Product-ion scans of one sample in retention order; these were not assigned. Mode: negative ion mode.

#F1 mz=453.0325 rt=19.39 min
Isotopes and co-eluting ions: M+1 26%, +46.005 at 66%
453.0343[100];
213.0134[55];
143.0104[29];
61.0062[26];
302.1888[25];
210.8227[10];
52.9462[8]

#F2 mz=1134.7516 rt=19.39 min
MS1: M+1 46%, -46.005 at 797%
173.1734[100];
187.9537[95];
257.3210[92];
942.9799[92];
253.0996[91];
770.9962[87]

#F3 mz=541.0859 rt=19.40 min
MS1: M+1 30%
497.0958[100];
213.0134[44];
214.9292[30];
214.9552[27];
60.9594[17];
195.0227[10];
165.1138[8];
60.9562[8];
58.9487[8];
261.7793[7]

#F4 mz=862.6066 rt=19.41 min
218.9378[100];
213.0126[84];
353.7298[51];
268.0700[42];
110.9131[41]

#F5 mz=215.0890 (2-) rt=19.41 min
125.8721[100];
122.8932[90];
217.3134[83];
186.8972[64];
166.9918[51];
194.9871[47];
157.8623[41];
60.7100[32];
50.9146[25];
84.8948[23]

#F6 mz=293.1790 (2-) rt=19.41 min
293.1793[100];
96.9589[43];
217.2899[7];
217.3158[5];
193.1586[5];
229.0290[4];
60.7083[4];
92.9943[3];
242.9881[3];
91.1953[2]

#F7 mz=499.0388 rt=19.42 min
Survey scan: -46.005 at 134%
453.0334[100];
215.2748[61];
283.0444[25];
149.9653[19];
172.0981[17]

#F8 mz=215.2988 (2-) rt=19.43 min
125.8723[100];
122.8933[59];
194.9865[51];
186.8964[50];
157.8623[50];
195.0057[29];
166.9922[27];
162.4889[20];
105.0822[20];
61.0037[19]

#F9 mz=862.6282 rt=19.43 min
213.0132[100];
60.9983[79];
61.0012[61];
811.1586[50];
71.9363[48];
595.1784[46]

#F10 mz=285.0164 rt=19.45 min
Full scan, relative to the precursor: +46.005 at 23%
257.0213[100];
264.9897[15];
216.9904[14];
155.8825[8]

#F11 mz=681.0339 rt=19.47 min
61.0036[100];
681.0341[67];
627.9425[49];
266.3074[45];
66.0390[43]

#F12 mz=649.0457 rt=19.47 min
649.0467[100];
435.0267[22];
203.0334[15];
215.1709[15];
298.2826[15]

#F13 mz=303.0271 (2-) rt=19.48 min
257.0211[100];
217.1571[31];
217.1329[28];
282.9833[21];
262.9926[18];
254.9846[13];
294.4910[13];
55.4304[13];
165.0094[12];
141.4549[12]

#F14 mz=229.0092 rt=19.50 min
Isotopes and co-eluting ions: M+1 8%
229.0091[100]

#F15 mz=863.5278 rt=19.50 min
217.0338[100];
213.0141[45];
203.0001[31];
410.0947[30];
719.8107[30];
314.0722[29];
354.8379[26];
164.0753[25];
263.2721[25];
99.9833[24]

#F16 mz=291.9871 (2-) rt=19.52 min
228.0250[100];
291.9871[91];
218.8375[8];
222.7817[4];
158.8759[3];
89.8595[3];
92.3153[3]

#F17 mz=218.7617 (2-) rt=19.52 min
198.9817[100];
198.9995[36];
60.6514[35];
89.0232[34];
178.9916[32];
190.9891[31];
228.1701[28];
116.2281[27];
168.9632[27];
191.1653[25]

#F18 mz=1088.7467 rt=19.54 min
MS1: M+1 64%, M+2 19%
197.1292[100];
893.6262[70];
256.2036[64];
143.1185[55];
1088.7520[52];
155.0821[50];
186.1243[49];
97.0396[47];
368.3458[42];
619.1592[40]

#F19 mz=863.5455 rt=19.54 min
61.0064[100];
706.4193[76];
213.0133[62];
86.9819[53];
94.8796[48];
131.8265[47];
232.9510[44]

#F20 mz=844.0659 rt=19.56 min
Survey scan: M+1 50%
60.9998[100];
233.4180[42];
92.3959[41]

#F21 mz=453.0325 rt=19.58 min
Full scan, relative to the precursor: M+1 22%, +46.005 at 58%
453.0336[100];
213.0135[50];
215.1047[38];
215.0783[35];
143.0109[23];
60.9194[17];
438.4258[10];
426.1819[9];
89.9499[8]

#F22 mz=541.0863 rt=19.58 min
215.0833[100];
497.0972[88];
213.0149[73];
302.2343[24];
60.9181[18];
60.9149[14];
405.1861[13];
140.8854[12];
89.1176[10]

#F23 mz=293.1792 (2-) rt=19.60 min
293.1795[100];
96.9590[56];
214.9262[10];
214.9528[9];
229.0286[7];
193.1586[5];
60.9549[4];
60.9579[3];
252.9884[3];
237.9902[3]

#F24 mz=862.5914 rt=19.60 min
60.9991[100];
213.0145[95];
561.2645[58];
590.3635[57];
436.1508[51];
270.9730[49];
538.1984[47];
99.8609[47]

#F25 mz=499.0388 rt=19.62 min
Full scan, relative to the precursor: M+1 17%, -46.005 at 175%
453.0329[100];
88.0909[13];
74.9013[12];
131.8384[11]

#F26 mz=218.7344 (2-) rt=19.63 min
198.9824[100];
190.9886[57];
178.9922[41];
170.9868[38];
60.6531[37];
132.9893[37];
89.0230[36];
144.5642[35];
174.1935[34];
102.8374[34]

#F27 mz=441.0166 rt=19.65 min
441.0168[100];
61.0011[8];
61.0041[6];
125.1181[5];
306.0948[4]

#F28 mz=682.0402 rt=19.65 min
453.0336[100];
61.0018[74];
486.9805[43];
614.9946[35];
143.0095[34];
77.9272[32];
124.8985[32]

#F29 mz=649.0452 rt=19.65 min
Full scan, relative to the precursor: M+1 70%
649.0450[100];
435.0236[21];
61.0076[15];
561.9072[11];
641.6398[11];
516.1257[11];
107.0424[10];
147.8904[10];
61.0000[9]

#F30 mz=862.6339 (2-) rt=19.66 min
218.9354[100];
218.9123[97];
435.0214[71];
204.6798[67];
362.5301[58];
497.1493[55];
376.2212[54];
580.0545[54];
121.0246[54];
281.5692[53]

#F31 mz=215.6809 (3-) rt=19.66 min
125.8726[100];
157.8624[39];
218.8995[38];
218.9240[32];
194.9882[26];
358.6220[23];
186.8989[23];
87.7134[20];
224.3300[20];
60.6479[18]

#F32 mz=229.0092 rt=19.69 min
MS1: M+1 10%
229.0094[100]

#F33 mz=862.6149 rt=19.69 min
217.0368[100];
213.0156[45];
573.6552[30];
306.9369[25];
605.0323[24];
67.8803[21];
303.8127[21]

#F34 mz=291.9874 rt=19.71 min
228.0248[100];
291.9870[94];
77.9645[4];
82.0219[3];
77.0245[3]

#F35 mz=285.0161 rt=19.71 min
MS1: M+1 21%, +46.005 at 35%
257.0212[100];
61.0046[19];
244.9824[17];
256.9928[11];
77.0588[7];
88.0895[7]

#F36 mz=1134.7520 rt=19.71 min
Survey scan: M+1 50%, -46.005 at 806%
302.1905[100];
805.4669[37];
324.7770[36];
744.9396[35];
412.3911[35];
516.5018[33]

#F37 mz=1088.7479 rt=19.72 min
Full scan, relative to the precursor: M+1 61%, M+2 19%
1088.7472[100];
893.6210[44];
197.1288[38];
302.2377[30];
155.0825[25];
508.3502[22];
101.0714[20];
143.1183[19];
186.1240[18];
256.2030[17]

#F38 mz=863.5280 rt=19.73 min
213.0145[100];
61.0007[68];
65.1558[45];
99.7239[44];
128.4839[36]

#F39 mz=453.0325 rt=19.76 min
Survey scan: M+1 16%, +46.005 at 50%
453.0335[100];
213.0142[56];
215.1027[56];
215.0769[29];
143.0106[27];
60.9174[21];
302.2375[12];
388.8256[12];
98.9712[11];
103.9496[10]

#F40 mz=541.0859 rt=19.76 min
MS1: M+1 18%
497.0942[100];
213.0135[56];
218.9389[21];
538.5149[13];
273.7100[12];
517.6632[11];
121.9552[11]

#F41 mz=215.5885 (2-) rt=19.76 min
125.8727[100];
122.8931[40];
186.8971[39];
218.9078[32];
157.8621[26];
194.9875[26];
166.9921[26];
218.9274[23];
73.4833[22];
73.4781[21]

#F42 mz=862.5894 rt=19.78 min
218.9509[100];
213.0131[71];
78.9434[60];
86.9694[46];
129.8915[45]

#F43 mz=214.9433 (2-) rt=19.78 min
122.8933[100];
194.9871[79];
186.8969[71];
218.9446[56];
125.8726[54];
166.9923[38];
60.6490[37];
114.6389[28];
222.8354[28];
61.2168[27]

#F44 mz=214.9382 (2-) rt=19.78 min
122.8933[100];
186.8969[94];
125.8724[66];
218.9406[53];
194.9872[52];
166.9917[47];
157.8623[32];
60.6486[22];
74.8822[20];
56.5550[20]

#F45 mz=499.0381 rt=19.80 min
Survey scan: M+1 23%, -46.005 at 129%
453.0344[100];
213.0141[32];
64.0544[25];
209.8942[25];
199.8560[24];
172.9846[23]

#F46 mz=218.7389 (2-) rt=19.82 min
198.9816[100];
170.9868[50];
190.9880[46];
178.9923[44];
60.6510[38];
147.1325[37];
189.9955[34];
115.7572[33];
89.0237[33];
113.7732[30]

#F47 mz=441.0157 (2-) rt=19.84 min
441.0155[100];
61.0010[15];
356.9709[8];
96.9595[7];
158.7082[7];
119.4811[6];
340.0445[6];
59.4992[6];
92.4857[6];
76.0088[6]

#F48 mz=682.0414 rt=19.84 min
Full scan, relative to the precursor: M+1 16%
453.0329[100];
61.0056[83];
682.0390[69];
213.0138[60];
418.9236[41];
585.9602[38];
298.8480[36]

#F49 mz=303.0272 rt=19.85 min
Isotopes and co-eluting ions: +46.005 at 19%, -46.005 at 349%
257.0214[100];
61.0020[31];
282.9791[19];
254.9866[16];
137.9735[12];
104.1387[12];
52.9590[11]

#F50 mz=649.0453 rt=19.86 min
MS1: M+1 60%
649.0472[100];
60.9985[31];
557.3090[15];
51.9132[14];
281.9139[13];
433.9117[12]

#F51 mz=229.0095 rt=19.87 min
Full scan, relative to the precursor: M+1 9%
229.0094[100]

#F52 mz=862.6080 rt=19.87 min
61.0028[100];
213.0131[78];
723.1743[58];
404.1966[55];
437.8452[55];
60.9996[52]

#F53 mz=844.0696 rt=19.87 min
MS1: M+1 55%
60.9988[100];
302.2372[92];
519.9904[53];
560.7100[50];
782.4008[44];
775.5622[41];
207.0915[41]

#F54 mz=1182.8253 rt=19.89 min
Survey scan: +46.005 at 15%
618.4971[100];
1182.8165[92];
380.1056[80];
136.0867[77]

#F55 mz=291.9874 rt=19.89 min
291.9872[100];
228.0249[90];
61.0012[4];
104.9408[3];
74.0598[3]

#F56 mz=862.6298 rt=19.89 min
60.9997[100];
213.0139[48];
196.1508[35];
176.1221[33]

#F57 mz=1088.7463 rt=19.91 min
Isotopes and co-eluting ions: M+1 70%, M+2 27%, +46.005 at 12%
197.1292[100];
143.1177[68];
1088.7504[57];
672.0474[47];
557.4521[47];
358.1693[44];
955.6464[43];
761.7005[42];
186.1255[42];
299.2098[41]

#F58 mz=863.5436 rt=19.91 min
60.9983[100];
213.0139[90];
182.9099[56];
653.9493[55];
703.4748[53];
602.2441[51];
81.9801[50];
89.8970[46]

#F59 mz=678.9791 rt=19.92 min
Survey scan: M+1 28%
166.9916[100];
217.9455[47];
314.9882[24];
387.8252[21];
259.9121[18];
255.9968[18];
214.0303[18]

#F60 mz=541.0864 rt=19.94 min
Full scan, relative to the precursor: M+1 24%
497.0967[100];
213.0140[84];
227.2003[13];
261.9881[13]

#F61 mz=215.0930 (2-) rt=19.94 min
125.8725[100];
122.8932[94];
186.8978[77];
194.9869[70];
166.9925[53];
218.9523[52];
157.8624[36];
181.9236[26];
128.9942[26];
60.7452[24]

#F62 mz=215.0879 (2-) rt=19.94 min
122.8928[100];
194.9865[92];
186.8970[81];
125.8720[73];
166.9917[64];
218.9263[44];
157.8622[34];
60.6475[34];
187.2916[28];
172.9631[28]

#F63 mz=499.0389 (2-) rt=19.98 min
215.3004[100];
453.0326[87];
302.1861[34];
60.8771[30];
142.1927[18];
58.9178[16];
146.5099[16];
94.9118[15];
229.4259[15];
60.1331[15]

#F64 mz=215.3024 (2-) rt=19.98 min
122.8932[100];
125.8722[94];
194.9870[76];
186.8964[61];
218.9347[54];
218.9119[54];
157.8624[49];
166.9928[47];
197.1180[31];
136.8005[27]

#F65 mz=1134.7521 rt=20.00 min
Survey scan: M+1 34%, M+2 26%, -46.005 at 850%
302.1867[100];
639.2503[77];
992.1735[77];
142.8244[63]

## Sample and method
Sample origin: Mus musculus
Mass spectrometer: Thermo Q Exactive HF-X Orbitrap
Study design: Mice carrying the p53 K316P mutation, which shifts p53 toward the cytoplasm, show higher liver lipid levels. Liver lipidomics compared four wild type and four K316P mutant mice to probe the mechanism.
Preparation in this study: Flash-frozen liver crushed, extracted with water/methanol/MTBE with EquiSplash internal standard, reconstituted in IPA; RP C18 BEH LC, positive/negative switching, top 5 DDA on Q Exactive.
Strain: C57BL/6J
Genotype: p53 K316P mutant
Extract: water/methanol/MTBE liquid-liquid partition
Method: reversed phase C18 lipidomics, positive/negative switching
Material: liver
Data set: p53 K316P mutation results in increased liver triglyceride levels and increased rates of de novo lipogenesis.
